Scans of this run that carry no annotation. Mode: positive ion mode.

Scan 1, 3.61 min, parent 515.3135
86.0963 / 27, 95.0845 / 16, 104.1074 / 448, 105.1097 / 23, 123.1168 / 12, 146.9825 / 262, 164.9937 / 29, 176.9948 / 23, 181.0248 / 11, 184.0734 / 42, 216.9788 / 29, 221.0222 / 12, 239.2366 / 10, 257.2491 / 11, 313.2746 / 301, 314.2765 / 52, 316.9550 / 12, 334.9607 / 18, 336.2545 / 11, 415.2228 / 41, 416.2177 / 14, 431.1805 / 12, 459.2474 / 999, 460.2503 / 116, 478.2572 / 12, 478.3284 / 34, 486.2745 / 10, 515.3149 / 14

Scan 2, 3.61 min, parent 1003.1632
84.0480 / 19, 86.0887 / 19, 104.1076 / 445, 105.0910 / 21, 105.1112 / 32, 146.9684 / 19, 146.9852 / 26, 184.0742 / 339, 198.0850 / 25, 258.1089 / 28, 268.0577 / 20, 313.2721 / 20, 397.2101 / 19, 459.1829 / 32, 459.2478 / 249, 460.2537 / 81, 461.2499 / 25, 478.3254 / 33, 479.3352 / 36, 496.3391 / 999, 497.3412 / 235, 498.2987 / 27, 498.3411 / 79, 508.3335 / 45, 510.3606 / 38, 511.3386 / 24, 518.2479 / 41, 518.3203 / 802, 519.3235 / 239, 520.3340 / 40, 599.4229 / 27, 600.4280 / 30, 764.4742 / 25, 991.6738 / 83, 992.6769 / 63, 993.6696 / 32

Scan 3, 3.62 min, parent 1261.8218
104.1068 / 371, 105.1127 / 32, 184.0749 / 81, 186.0800 / 21, 459.2504 / 235, 460.2540 / 80, 496.3400 / 103, 497.3447 / 51, 498.3498 / 24, 498.4916 / 19, 510.3566 / 39, 515.3175 / 30, 518.3220 / 999, 518.4319 / 20, 519.1981 / 18, 519.3235 / 372, 519.4030 / 19, 520.3206 / 57, 521.3305 / 22, 522.3602 / 19, 599.4469 / 23, 760.5892 / 18, 761.5823 / 36, 762.5886 / 31, 763.4941 / 33, 991.6760 / 22, 1010.6611 / 28, 1011.1531 / 49, 1011.6447 / 19, 1012.0923 / 17, 1012.6191 / 21, 1013.6498 / 303, 1014.4792 / 18, 1014.6546 / 152, 1015.6529 / 68, 1258.8114 / 26

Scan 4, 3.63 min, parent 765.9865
104.0727 / 40, 104.1069 / 583, 105.1081 / 77, 146.9831 / 170, 170.2005 / 42, 173.1145 / 46, 176.9968 / 56, 184.0750 / 670, 185.0757 / 138, 186.0746 / 74, 300.2983 / 41, 313.2719 / 131, 314.2803 / 76, 366.6620 / 46, 415.2238 / 53, 459.2471 / 999, 460.2544 / 312, 461.2511 / 52, 478.2651 / 45, 478.3271 / 76, 485.7877 / 67, 487.7682 / 43, 496.2622 / 70, 496.3451 / 78, 510.3454 / 46, 515.2496 / 41, 515.3138 / 88, 515.8223 / 116, 516.3232 / 50, 518.3212 / 778, 519.3268 / 359, 520.3236 / 44, 524.7994 / 44, 534.2916 / 50, 762.9677 / 61, 763.9715 / 71

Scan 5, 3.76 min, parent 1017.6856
104.1074 / 396, 184.0743 / 708, 185.0748 / 58, 261.1161 / 24, 313.2729 / 28, 336.1775 / 28, 344.3246 / 24, 459.2462 / 67, 460.2540 / 66, 478.3291 / 70, 485.2639 / 47, 494.3488 / 24, 496.2607 / 55, 496.3389 / 823, 497.3396 / 232, 498.3408 / 84, 504.3440 / 72, 505.3406 / 28, 510.3501 / 40, 511.3511 / 30, 518.3195 / 291, 519.2598 / 31, 519.3287 / 104, 520.3282 / 49, 522.2386 / 24, 522.3546 / 999, 522.5843 / 26, 523.2701 / 36, 523.3560 / 310, 524.3607 / 52, 544.3342 / 128, 545.3418 / 39, 599.4535 / 32, 1013.6529 / 36, 1014.6492 / 32, 1017.6896 / 238

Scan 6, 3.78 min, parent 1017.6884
86.0941 / 38, 104.1070 / 367, 105.1118 / 41, 146.9854 / 33, 184.0747 / 562, 185.0784 / 49, 265.0082 / 35, 459.2492 / 169, 460.2469 / 114, 478.3376 / 39, 479.3116 / 40, 485.2676 / 93, 486.2664 / 42, 496.2660 / 65, 496.3390 / 999, 497.3424 / 104, 498.3454 / 39, 504.3436 / 52, 510.3718 / 60, 515.8193 / 36, 518.3191 / 321, 519.3204 / 149, 520.5076 / 56, 522.2265 / 37, 522.2775 / 52, 522.3546 / 852, 523.3616 / 262, 524.3602 / 82, 544.2504 / 39, 544.3356 / 144, 578.8167 / 33, 599.4297 / 38, 600.4376 / 39, 643.9980 / 58, 650.8419 / 36, 1017.6874 / 237

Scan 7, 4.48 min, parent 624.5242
323.2565 / 999, 324.2593 / 203, 325.2608 / 27, 393.9699 / 17, 455.9876 / 16, 475.9942 / 14, 477.9888 / 17, 540.0050 / 57, 558.0166 / 19, 622.0282 / 399

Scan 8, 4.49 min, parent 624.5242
269.9392 / 14, 323.2559 / 999, 324.2583 / 197, 325.2614 / 22, 331.9537 / 18, 351.9582 / 17, 393.9713 / 19, 413.9762 / 16, 415.9715 / 22, 455.9854 / 25, 475.9941 / 29, 477.9899 / 45, 478.9895 / 11, 540.0053 / 111, 541.0094 / 16, 558.0164 / 36, 622.0285 / 689

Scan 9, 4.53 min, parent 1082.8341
86.0974 / 34, 146.9822 / 294, 147.9849 / 20, 164.9748 / 18, 164.9929 / 46, 184.0752 / 13, 467.2552 / 14, 482.0194 / 12, 526.3218 / 15, 575.4977 / 13, 577.5197 / 77, 578.4698 / 15, 578.5223 / 13, 597.4885 / 15, 599.4991 / 211, 600.5055 / 121, 601.5159 / 18, 721.4836 / 18, 723.3324 / 14, 723.4958 / 304, 724.3964 / 12, 724.4951 / 155, 725.5060 / 41, 726.4917 / 15, 758.5558 / 13, 760.6029 / 12, 780.5452 / 96, 781.5555 / 35, 782.3564 / 24, 782.4229 / 30, 782.5652 / 999, 782.8224 / 13, 782.9451 / 13, 783.5709 / 508, 784.5741 / 126, 785.5709 / 41

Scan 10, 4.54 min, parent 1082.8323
86.0921 / 44, 116.9502 / 13, 120.1330 / 17, 127.1112 / 15, 146.9820 / 329, 147.9844 / 30, 148.9871 / 14, 164.9949 / 47, 188.0108 / 14, 239.2409 / 19, 345.2350 / 16, 463.2202 / 20, 467.2504 / 25, 546.3083 / 20, 546.3492 / 18, 577.5201 / 127, 578.5179 / 57, 598.5015 / 17, 599.4995 / 176, 600.5012 / 114, 601.5062 / 33, 721.4764 / 18, 722.4709 / 31, 723.4897 / 266, 724.5005 / 147, 725.4999 / 54, 726.4919 / 14, 763.4007 / 16, 780.5460 / 54, 781.5508 / 54, 782.5643 / 999, 783.3882 / 19, 783.5689 / 454, 784.4191 / 14, 784.5670 / 103, 785.5760 / 19

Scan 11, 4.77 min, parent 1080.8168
86.0959 / 40, 146.9825 / 267, 148.9846 / 16, 164.9951 / 35, 184.0723 / 17, 343.2294 / 15, 467.2608 / 19, 483.1300 / 17, 546.3495 / 15, 575.4977 / 17, 577.5169 / 60, 578.5161 / 60, 579.5223 / 16, 597.4868 / 16, 599.5005 / 226, 600.5045 / 67, 601.5089 / 15, 616.3593 / 16, 721.4799 / 23, 722.4958 / 21, 723.4935 / 284, 724.4956 / 122, 725.5010 / 26, 756.5443 / 18, 780.0567 / 15, 780.5547 / 85, 781.5622 / 23, 781.9714 / 20, 782.3083 / 18, 782.5649 / 999, 782.7388 / 16, 782.7961 / 16, 783.5695 / 341, 784.5720 / 80, 785.5266 / 18, 785.5784 / 19

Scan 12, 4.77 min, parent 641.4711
110.0767 / 46, 133.0776 / 44, 141.0146 / 39, 145.0637 / 35, 165.0924 / 92, 215.0612 / 39, 321.2371 / 113, 337.2151 / 45, 341.2076 / 62, 343.2216 / 999, 343.2732 / 72, 344.2181 / 276, 345.2345 / 150, 346.2409 / 82, 346.3080 / 40, 357.2478 / 26, 359.2184 / 39, 374.2146 / 39, 447.3487 / 41, 457.2034 / 45, 487.2928 / 39, 514.2408 / 40

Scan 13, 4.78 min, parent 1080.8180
83.0867 / 16, 86.0952 / 41, 113.0698 / 16, 146.9829 / 360, 147.9848 / 32, 164.9932 / 101, 206.0577 / 18, 237.0765 / 17, 467.2522 / 19, 487.2708 / 17, 504.3650 / 33, 575.5342 / 16, 577.5138 / 100, 578.5178 / 47, 597.4756 / 29, 599.5031 / 236, 600.5082 / 86, 601.5098 / 29, 607.4227 / 17, 616.3394 / 16, 617.3870 / 16, 723.4899 / 353, 724.4272 / 18, 724.4952 / 152, 725.5007 / 78, 748.1265 / 19, 779.6248 / 16, 780.5483 / 34, 781.5591 / 31, 782.4131 / 29, 782.5663 / 999, 783.3644 / 25, 783.4299 / 30, 783.5651 / 337, 784.4886 / 18, 784.5698 / 100

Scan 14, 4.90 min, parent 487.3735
96.0933 / 118, 128.0761 / 43, 137.0791 / 57, 165.1131 / 59, 171.0769 / 51, 185.8896 / 42, 187.0181 / 46, 191.0510 / 44, 197.0678 / 44, 200.0675 / 46, 203.1041 / 43, 227.1277 / 39, 314.2635 / 54, 323.2941 / 55, 334.6602 / 51, 345.2323 / 39, 359.1241 / 42, 469.3683 / 32, 473.3701 / 36, 485.3521 / 73, 487.3727 / 999

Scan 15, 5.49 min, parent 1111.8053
86.0961 / 35, 93.0626 / 40, 146.9823 / 296, 164.9928 / 74, 184.0747 / 66, 265.2539 / 24, 315.0550 / 33, 354.0854 / 34, 441.2432 / 37, 478.3345 / 24, 577.5167 / 118, 578.5212 / 26, 579.5133 / 31, 599.4086 / 38, 599.4946 / 343, 600.5035 / 150, 602.5007 / 31, 697.4593 / 26, 723.3433 / 32, 723.4031 / 33, 723.4946 / 392, 724.4946 / 219, 725.4377 / 24, 725.4937 / 36, 756.4826 / 24, 756.5475 / 37, 760.6061 / 25, 780.5385 / 25, 781.4984 / 33, 781.5458 / 31, 782.3225 / 29, 782.5624 / 999, 783.5668 / 740, 784.5712 / 154, 824.4481 / 32, 1047.8839 / 29

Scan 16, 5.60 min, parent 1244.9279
86.1014 / 29, 146.9835 / 155, 164.9929 / 31, 184.0748 / 82, 366.1245 / 23, 467.2435 / 19, 478.3222 / 16, 577.5167 / 42, 578.5124 / 16, 599.5016 / 126, 600.5051 / 77, 694.5829 / 21, 697.3882 / 20, 721.4561 / 29, 722.4849 / 14, 723.3884 / 37, 723.4929 / 153, 724.2676 / 21, 724.4978 / 80, 725.4913 / 38, 757.5497 / 15, 760.5876 / 27, 766.5220 / 16, 780.5458 / 53, 781.5693 / 20, 782.3254 / 26, 782.5643 / 999, 783.2112 / 16, 783.2865 / 22, 783.4048 / 27, 783.5707 / 359, 784.5727 / 145, 784.8833 / 16, 792.5486 / 27, 799.5380 / 20, 908.4865 / 22

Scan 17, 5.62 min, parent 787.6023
125.0012 / 49, 146.9829 / 131, 147.9885 / 10, 148.9829 / 10, 164.9938 / 13, 184.0745 / 999, 185.0783 / 134, 186.0787 / 11, 265.2536 / 11, 577.5230 / 11, 578.5235 / 27, 579.5236 / 30, 600.5052 / 33, 601.4253 / 13, 601.5073 / 29, 602.5141 / 20, 724.4902 / 25, 725.5031 / 42, 726.5109 / 16, 783.5646 / 22, 784.4622 / 10, 784.5724 / 45, 785.5742 / 23, 787.5966 / 13

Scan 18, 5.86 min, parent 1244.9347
53.0737 / 16, 86.0953 / 23, 146.9828 / 170, 164.9939 / 45, 184.0689 / 26, 467.2499 / 32, 485.3561 / 16, 500.3177 / 16, 500.3602 / 18, 577.5209 / 59, 578.4933 / 32, 578.5295 / 26, 599.2657 / 16, 599.3594 / 15, 599.4371 / 26, 599.5026 / 152, 600.4402 / 15, 600.5103 / 86, 601.4979 / 17, 721.4836 / 15, 723.0552 / 14, 723.4921 / 321, 724.3814 / 25, 724.4947 / 111, 725.4927 / 71, 726.3640 / 18, 726.5073 / 16, 734.5447 / 19, 780.5347 / 46, 781.5460 / 28, 782.5653 / 999, 782.6851 / 21, 783.3207 / 14, 783.4124 / 26, 783.5688 / 446, 784.5682 / 157

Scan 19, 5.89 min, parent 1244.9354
83.8800 / 15, 86.0978 / 27, 146.9820 / 188, 147.9887 / 17, 164.9911 / 17, 184.0714 / 24, 239.1662 / 15, 402.2387 / 14, 441.2374 / 14, 577.4200 / 26, 577.5182 / 58, 578.5212 / 32, 597.4754 / 16, 599.4219 / 15, 599.4993 / 146, 600.5016 / 52, 601.5007 / 20, 628.1909 / 14, 721.4774 / 26, 723.4932 / 235, 724.2619 / 16, 724.4966 / 129, 725.4963 / 49, 749.8871 / 15, 777.0176 / 18, 780.5576 / 53, 781.5417 / 29, 782.2609 / 20, 782.4221 / 57, 782.4432 / 40, 782.5643 / 999, 783.3870 / 17, 783.5691 / 434, 783.9661 / 15, 784.5705 / 131, 785.5655 / 27

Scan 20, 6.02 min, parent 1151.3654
87.1022 / 55, 95.0849 / 35, 103.9528 / 36, 146.9819 / 240, 184.0740 / 999, 185.0773 / 178, 485.3550 / 27, 526.3253 / 59, 573.4716 / 30, 576.3709 / 57, 577.5219 / 95, 599.5044 / 116, 600.5103 / 35, 697.4721 / 45, 698.4785 / 39, 723.4904 / 143, 724.4246 / 58, 724.5060 / 48, 725.4871 / 38, 756.5502 / 67, 757.5435 / 67, 758.5685 / 53, 760.4938 / 39, 760.5882 / 262, 761.4370 / 28, 761.5780 / 125, 762.5765 / 59, 770.5535 / 34, 776.6239 / 36, 782.4355 / 34, 782.5650 / 404, 783.4315 / 45, 783.4950 / 31, 783.5701 / 230, 791.6014 / 38, 921.5820 / 39

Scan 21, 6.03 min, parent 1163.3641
86.0940 / 77, 87.1040 / 92, 93.0742 / 94, 112.1106 / 77, 146.9808 / 287, 184.0772 / 334, 198.0836 / 69, 415.2297 / 84, 441.2265 / 87, 527.3067 / 96, 577.5185 / 190, 599.4902 / 171, 600.4446 / 119, 600.4938 / 124, 626.5219 / 62, 629.4238 / 79, 721.4514 / 87, 723.4263 / 79, 723.4938 / 292, 724.4918 / 480, 725.4363 / 77, 756.5635 / 111, 757.6016 / 82, 777.9230 / 92, 782.4485 / 87, 782.5667 / 999, 782.8295 / 74, 783.4425 / 69, 783.5708 / 549, 784.5660 / 215, 785.5681 / 62, 787.6063 / 69, 808.5848 / 96, 809.5621 / 72, 896.6827 / 79, 1145.5542 / 87

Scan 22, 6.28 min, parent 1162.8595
86.0979 / 71, 95.0849 / 71, 146.9810 / 488, 184.0722 / 345, 185.0715 / 55, 441.2253 / 59, 505.3532 / 67, 545.3381 / 61, 577.5133 / 120, 599.4094 / 80, 599.4967 / 296, 600.4059 / 102, 600.4977 / 98, 625.5264 / 47, 723.3008 / 57, 723.4263 / 63, 723.5020 / 311, 724.4979 / 108, 725.5023 / 94, 750.5096 / 82, 757.5614 / 65, 758.5709 / 49, 760.5678 / 67, 779.5516 / 72, 780.4617 / 63, 781.5637 / 51, 782.5679 / 999, 783.5681 / 452, 784.4525 / 51, 784.5748 / 137, 785.5280 / 59, 785.5756 / 61, 787.6038 / 53, 808.5779 / 69, 809.5988 / 51, 809.6719 / 72

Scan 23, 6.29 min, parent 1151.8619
86.0976 / 65, 97.0995 / 37, 118.8987 / 42, 146.9836 / 185, 164.9909 / 29, 184.0745 / 999, 185.0791 / 57, 188.0109 / 46, 198.0911 / 69, 229.1386 / 49, 546.6410 / 35, 577.5194 / 85, 578.5178 / 56, 579.5298 / 32, 599.5025 / 72, 600.4952 / 58, 697.4854 / 49, 698.4547 / 34, 723.4852 / 110, 724.4974 / 89, 725.4961 / 36, 754.5217 / 28, 756.5477 / 71, 757.5592 / 90, 758.5481 / 29, 760.5856 / 183, 761.5880 / 176, 762.5962 / 82, 764.5734 / 35, 774.5502 / 40, 782.4158 / 39, 782.5690 / 521, 783.5645 / 234, 784.5733 / 57, 784.7691 / 29, 814.3363 / 36

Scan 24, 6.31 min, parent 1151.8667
56.9895 / 40, 86.0770 / 40, 146.9499 / 41, 146.9826 / 272, 155.0191 / 37, 164.9990 / 37, 184.0745 / 999, 185.0771 / 106, 186.0796 / 31, 198.0879 / 81, 552.5089 / 35, 573.4679 / 48, 575.4948 / 42, 577.5206 / 64, 578.5240 / 47, 599.5038 / 184, 600.5007 / 58, 601.4932 / 64, 602.4967 / 35, 697.4788 / 71, 723.4925 / 157, 724.4602 / 51, 724.5084 / 53, 725.4888 / 41, 756.5466 / 52, 757.5531 / 54, 760.5816 / 343, 761.5914 / 110, 762.5834 / 52, 780.5462 / 35, 781.5732 / 46, 782.5687 / 452, 783.5738 / 251, 784.5099 / 66, 784.5746 / 68, 790.5053 / 46

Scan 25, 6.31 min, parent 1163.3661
86.0994 / 63, 118.0749 / 53, 146.9818 / 306, 184.0743 / 500, 185.0800 / 64, 198.0924 / 77, 247.1527 / 53, 265.2578 / 64, 577.4768 / 94, 577.5248 / 80, 578.5234 / 50, 598.8160 / 50, 599.5034 / 217, 600.5052 / 139, 601.5047 / 56, 682.6397 / 52, 723.4913 / 267, 724.4894 / 152, 725.4547 / 50, 725.8816 / 53, 726.5073 / 97, 760.5771 / 70, 780.5695 / 95, 782.4349 / 53, 782.5648 / 999, 782.7101 / 53, 783.4804 / 52, 783.5672 / 375, 784.5689 / 177, 785.5225 / 73, 785.5816 / 64, 786.5873 / 64, 787.6005 / 66, 807.5659 / 56, 808.5683 / 80, 809.5875 / 67

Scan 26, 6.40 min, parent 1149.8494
86.0933 / 37, 86.1181 / 24, 109.9410 / 22, 125.0007 / 22, 146.9832 / 188, 183.1012 / 27, 184.0746 / 999, 185.0784 / 61, 186.0710 / 23, 186.0800 / 32, 198.0918 / 31, 213.1296 / 27, 229.0482 / 20, 468.2672 / 22, 577.5219 / 63, 578.5192 / 39, 599.3753 / 27, 599.4977 / 107, 600.5002 / 67, 697.4758 / 40, 723.4980 / 103, 724.5005 / 82, 725.4985 / 59, 756.4636 / 31, 756.5515 / 86, 757.5466 / 47, 759.5576 / 22, 760.5832 / 240, 761.4379 / 27, 761.5052 / 28, 761.5907 / 101, 762.5967 / 41, 774.5848 / 21, 782.5650 / 306, 783.5737 / 278, 784.5584 / 73

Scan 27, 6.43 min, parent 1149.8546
86.0964 / 34, 146.9830 / 166, 147.9915 / 18, 183.9916 / 19, 184.0218 / 29, 184.0745 / 999, 185.0742 / 21, 198.0872 / 82, 496.3512 / 24, 573.4781 / 32, 577.5198 / 26, 599.5016 / 54, 600.5175 / 33, 697.4698 / 30, 698.4624 / 18, 720.7783 / 19, 721.4792 / 23, 723.4937 / 154, 724.4976 / 50, 725.4925 / 27, 756.5523 / 77, 757.5605 / 23, 758.5721 / 19, 759.5712 / 23, 759.6151 / 18, 760.4759 / 31, 760.5844 / 238, 761.5856 / 73, 762.5878 / 33, 774.5955 / 35, 780.5529 / 29, 782.4529 / 26, 782.5645 / 291, 783.5649 / 228, 784.5766 / 69, 785.5706 / 26

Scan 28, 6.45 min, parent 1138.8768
86.0996 / 87, 146.9850 / 208, 184.0286 / 80, 184.0727 / 999, 185.0818 / 268, 441.2712 / 84, 523.3817 / 82, 526.3113 / 53, 552.5137 / 101, 573.4929 / 58, 599.5069 / 135, 600.5052 / 48, 697.4709 / 118, 698.4855 / 65, 699.4916 / 53, 723.4227 / 48, 723.4959 / 304, 724.4902 / 147, 734.5663 / 302, 735.5632 / 89, 754.5300 / 97, 755.5366 / 55, 756.4728 / 72, 756.5455 / 208, 757.5586 / 128, 758.5840 / 58, 759.5692 / 55, 760.4894 / 53, 760.5813 / 84, 761.5905 / 111, 762.5900 / 121, 782.5693 / 381, 783.5633 / 222, 785.5511 / 89

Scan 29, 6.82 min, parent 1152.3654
87.0966 / 26, 98.9805 / 31, 146.9834 / 140, 165.1108 / 27, 183.9240 / 26, 184.0744 / 999, 185.0761 / 41, 198.0925 / 28, 577.5181 / 36, 578.5186 / 30, 599.5031 / 84, 600.4626 / 37, 600.5038 / 25, 601.4018 / 27, 602.5451 / 27, 721.4653 / 25, 723.4890 / 129, 724.4873 / 86, 725.4875 / 25, 756.5496 / 21, 757.4905 / 18, 757.5501 / 37, 760.5822 / 197, 761.5889 / 95, 762.6045 / 32, 763.5836 / 23, 769.5552 / 21, 774.5900 / 23, 775.6005 / 27, 780.4643 / 20, 782.1949 / 26, 782.4064 / 22, 782.5671 / 425, 783.5777 / 231, 784.5735 / 60, 785.5809 / 28

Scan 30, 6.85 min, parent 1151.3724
86.0974 / 78, 146.9825 / 182, 164.9921 / 40, 184.0742 / 999, 185.0760 / 58, 186.0813 / 34, 198.0924 / 48, 204.1358 / 29, 265.2547 / 33, 551.4918 / 23, 573.5031 / 21, 578.5391 / 38, 597.5032 / 23, 599.4863 / 79, 600.4970 / 58, 601.5196 / 72, 697.4748 / 32, 723.3901 / 36, 723.4891 / 204, 724.4875 / 93, 725.4979 / 44, 754.4889 / 24, 756.5519 / 36, 758.5550 / 27, 760.4540 / 24, 760.5089 / 28, 760.5798 / 223, 761.5792 / 109, 762.5938 / 54, 774.6208 / 31, 782.4065 / 42, 782.5651 / 516, 783.5667 / 155, 784.5574 / 59, 784.5872 / 92, 832.6913 / 28

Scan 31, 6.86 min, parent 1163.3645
86.0922 / 54, 135.1186 / 60, 146.9812 / 280, 148.9872 / 62, 164.9914 / 50, 184.0739 / 999, 185.0793 / 62, 198.0889 / 52, 446.2885 / 54, 467.5577 / 55, 522.3117 / 54, 577.5151 / 166, 578.5088 / 59, 599.4982 / 225, 600.5073 / 81, 601.4408 / 52, 602.5045 / 47, 603.5304 / 48, 723.4916 / 332, 724.4985 / 197, 725.4940 / 60, 750.5296 / 81, 756.5639 / 41, 760.5825 / 92, 761.5897 / 52, 774.5446 / 54, 774.6204 / 52, 780.5664 / 60, 782.4605 / 57, 782.5640 / 916, 783.5705 / 487, 784.5043 / 43, 784.5743 / 130, 786.5921 / 62, 808.5791 / 145, 810.5548 / 47

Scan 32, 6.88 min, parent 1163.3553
146.9823 / 742, 147.9851 / 131, 164.9947 / 78, 183.0972 / 59, 184.0741 / 925, 185.0738 / 63, 198.0918 / 128, 199.0888 / 76, 504.3466 / 76, 526.3008 / 59, 526.3464 / 54, 577.5185 / 178, 579.5159 / 57, 599.5012 / 168, 600.5077 / 144, 623.4840 / 67, 625.4824 / 74, 723.4902 / 492, 724.4890 / 181, 726.4630 / 59, 749.4935 / 74, 760.5860 / 148, 761.5825 / 72, 762.5945 / 72, 775.5839 / 57, 780.5267 / 65, 782.4272 / 109, 782.4804 / 120, 782.5640 / 999, 783.1031 / 81, 783.5676 / 494, 784.4848 / 61, 784.5667 / 237, 800.6031 / 67, 808.5869 / 83, 809.5939 / 63

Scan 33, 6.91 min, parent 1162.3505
98.9865 / 65, 125.0007 / 49, 125.0608 / 49, 146.9827 / 265, 153.1332 / 48, 164.9969 / 60, 183.9294 / 56, 184.0360 / 35, 184.0737 / 658, 188.0137 / 54, 198.0993 / 35, 527.3359 / 37, 577.5169 / 152, 578.5256 / 51, 599.4338 / 44, 599.5039 / 221, 600.5089 / 40, 609.2358 / 60, 625.5192 / 59, 723.3703 / 32, 723.4193 / 52, 723.4924 / 269, 724.4911 / 173, 749.5280 / 54, 750.5121 / 32, 760.5867 / 65, 761.5709 / 52, 782.4497 / 33, 782.5685 / 999, 783.4368 / 46, 783.5667 / 430, 784.5682 / 121, 785.5792 / 67, 786.6198 / 57, 808.5829 / 125, 809.5746 / 67

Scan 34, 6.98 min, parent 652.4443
113.1293 / 47, 133.0846 / 51, 139.1176 / 50, 157.1089 / 44, 178.1227 / 39, 184.0728 / 39, 185.0735 / 44, 190.1231 / 47, 197.1128 / 45, 203.1255 / 47, 218.1552 / 582, 219.1566 / 177, 237.2410 / 41, 250.2619 / 59, 252.2701 / 72, 253.2762 / 48, 254.2513 / 39, 264.2191 / 63, 264.2722 / 133, 265.2743 / 133, 266.3098 / 57, 268.2515 / 39, 282.2784 / 83, 292.2975 / 32, 293.2214 / 47, 368.3832 / 34, 380.2103 / 37, 432.2955 / 39, 435.2993 / 999, 436.2351 / 56, 436.3057 / 246, 437.2980 / 32, 446.9872 / 47, 567.5180 / 45, 634.6601 / 34, 650.5555 / 32

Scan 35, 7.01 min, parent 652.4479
121.1038 / 37, 123.1131 / 62, 175.0991 / 51, 178.1216 / 94, 184.0763 / 41, 212.1527 / 41, 218.1548 / 826, 219.1618 / 122, 220.1576 / 46, 236.2400 / 38, 245.2935 / 52, 247.2425 / 37, 252.2668 / 32, 263.1475 / 65, 264.2697 / 289, 265.2655 / 94, 282.2252 / 44, 282.2756 / 121, 292.2975 / 43, 293.3203 / 49, 294.2657 / 48, 298.2107 / 56, 300.2918 / 33, 368.3925 / 37, 435.2298 / 94, 435.3007 / 999, 436.3030 / 316, 437.2980 / 40, 620.5945 / 33, 632.6042 / 32, 636.4147 / 62, 638.6058 / 60, 649.4425 / 40, 650.4479 / 38

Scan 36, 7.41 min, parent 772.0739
110.0977 / 68, 146.9831 / 154, 158.0864 / 79, 184.0399 / 45, 184.0739 / 999, 185.0786 / 77, 194.0596 / 113, 198.0882 / 63, 358.3420 / 72, 566.5460 / 72, 587.5090 / 61, 601.4654 / 68, 623.3746 / 70, 635.5601 / 93, 637.4089 / 68, 661.4059 / 77, 697.4800 / 50, 709.4799 / 52, 723.5040 / 91, 737.4912 / 57, 760.5809 / 131, 768.4771 / 68, 768.5378 / 91, 769.5487 / 48

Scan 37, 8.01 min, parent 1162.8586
86.0830 / 72, 86.0984 / 217, 86.1218 / 70, 124.9984 / 91, 146.9842 / 584, 184.0741 / 980, 186.0826 / 75, 265.2449 / 75, 432.1039 / 72, 573.4162 / 86, 577.5109 / 177, 579.5282 / 72, 599.5004 / 280, 600.5150 / 114, 723.3650 / 70, 723.4904 / 450, 724.5027 / 268, 725.5016 / 158, 749.5187 / 114, 750.6185 / 77, 756.5438 / 84, 757.5443 / 91, 760.5916 / 79, 761.5871 / 95, 774.5953 / 75, 776.6296 / 72, 782.4581 / 68, 782.5644 / 999, 782.7611 / 77, 782.8661 / 77, 783.5715 / 687, 784.4388 / 86, 784.5743 / 186, 795.6014 / 72, 799.5437 / 72, 808.5829 / 109

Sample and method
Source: Mus musculus
Mass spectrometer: impact
Genotype: ApoE knockout
Material: feces
Study: ApoE-Knockout Mice Hypoxia Antibiotics
Tags: Fecal, Mouse, Hypoxia
